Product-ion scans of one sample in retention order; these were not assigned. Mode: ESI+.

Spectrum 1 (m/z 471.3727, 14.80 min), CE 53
83.0855:47 86.0964:48 98.9844:48 100.1122:309 182.1538:55 184.0733:315 209.1648:216 210.1491:229 226.1914:65 326.2800:51 336.2270:50 435.3325:111 453.3433:999 454.3463:402 455.3500:65

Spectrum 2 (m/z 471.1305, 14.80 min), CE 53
86.0965:46 100.1122:313 182.1539:45 184.0733:285 209.1647:231 210.1490:214 226.1910:58 326.2798:48 336.2273:44 435.3326:101 453.3432:999 454.3462:358 455.3487:50

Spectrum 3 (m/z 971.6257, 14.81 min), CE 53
409.8466:547 465.7181:546 606.9665:713 652.3261:857 709.0377:785 731.7043:999 738.0596:679 756.0618:755 828.4283:926 913.4853:845

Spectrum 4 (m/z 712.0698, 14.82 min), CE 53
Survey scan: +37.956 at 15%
71.0371:153 73.0342:42 88.0636:97 177.0435:345 179.0405:353 181.0377:63 230.0461:41 232.0434:59 283.0497:501 285.0468:999 287.0438:449 289.0409:42 336.0526:167 338.0500:483 340.0471:310 342.0438:54

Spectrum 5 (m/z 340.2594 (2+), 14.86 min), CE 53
55.0544:115 82.0652:117 83.0855:208 100.1122:999 111.0441:142 128.0707:107 163.6437:133 182.1539:338 209.1648:287 210.1489:540 213.1779:236 227.1751:362 276.7276:769 277.2292:329 326.2793:128 331.2542:169 331.7548:105 340.2591:617 343.3061:456 344.3096:104 452.3593:268 453.3585:114

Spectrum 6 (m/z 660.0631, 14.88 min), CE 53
71.0370:161 73.9216:89 92.0601:560 177.0434:367 179.0400:439 184.0734:270 206.0546:134 283.0500:418 285.0466:999 287.0441:660 338.0505:362 340.0473:272 352.0568:117

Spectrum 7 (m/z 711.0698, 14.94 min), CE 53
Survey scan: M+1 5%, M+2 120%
71.0371:150 88.0636:99 92.0584:52 177.0435:417 179.0406:267 230.0463:56 232.0438:61 283.0498:674 285.0469:999 287.0438:291 336.0532:246 338.0501:463 340.0467:183

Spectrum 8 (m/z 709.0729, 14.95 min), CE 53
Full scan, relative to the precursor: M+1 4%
71.0371:125 88.0636:94 177.0435:471 179.0405:190 230.0463:60 283.0497:999 285.0469:756 287.0440:56 336.0531:355 338.0501:403 340.0462:40

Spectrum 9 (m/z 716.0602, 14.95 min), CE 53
71.0371:145 73.0341:77 88.0635:97 90.0608:56 177.0435:254 179.0405:504 181.0375:212 232.0436:54 234.0405:41 283.0494:180 285.0468:867 287.0437:999 289.0408:421 336.0540:49 338.0499:311 340.0470:513 342.0439:289 344.0405:59

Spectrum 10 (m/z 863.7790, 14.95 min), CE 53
403.1896:603 514.2544:482 652.3323:999 731.7068:709 760.0499:648

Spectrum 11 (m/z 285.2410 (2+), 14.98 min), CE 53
55.0545:115 68.0495:47 83.0603:76 83.0855:89 84.0444:45 100.0216:60 100.1122:598 110.0269:45 110.0713:302 114.0548:55 117.1385:56 122.0271:40 126.0549:49 141.1147:39 146.0265:47 156.0767:270 209.1643:96 212.0948:50 213.1777:136 227.1752:55 285.2411:999 343.3059:159

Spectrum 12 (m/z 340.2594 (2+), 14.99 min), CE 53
55.0544:162 82.0652:114 83.0855:215 100.1122:999 110.0601:88 111.0441:180 128.0704:115 163.6438:104 182.1539:321 209.1647:232 210.1489:555 213.1779:247 227.1752:338 276.7276:820 277.2290:266 326.2791:103 331.2536:216 340.2591:697 343.3062:474 344.3084:104 452.3590:245 453.3538:98

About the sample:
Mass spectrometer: Thermo Q Exactive Orbitrap
Run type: pooled QC
Method: MS/MS positive mode
This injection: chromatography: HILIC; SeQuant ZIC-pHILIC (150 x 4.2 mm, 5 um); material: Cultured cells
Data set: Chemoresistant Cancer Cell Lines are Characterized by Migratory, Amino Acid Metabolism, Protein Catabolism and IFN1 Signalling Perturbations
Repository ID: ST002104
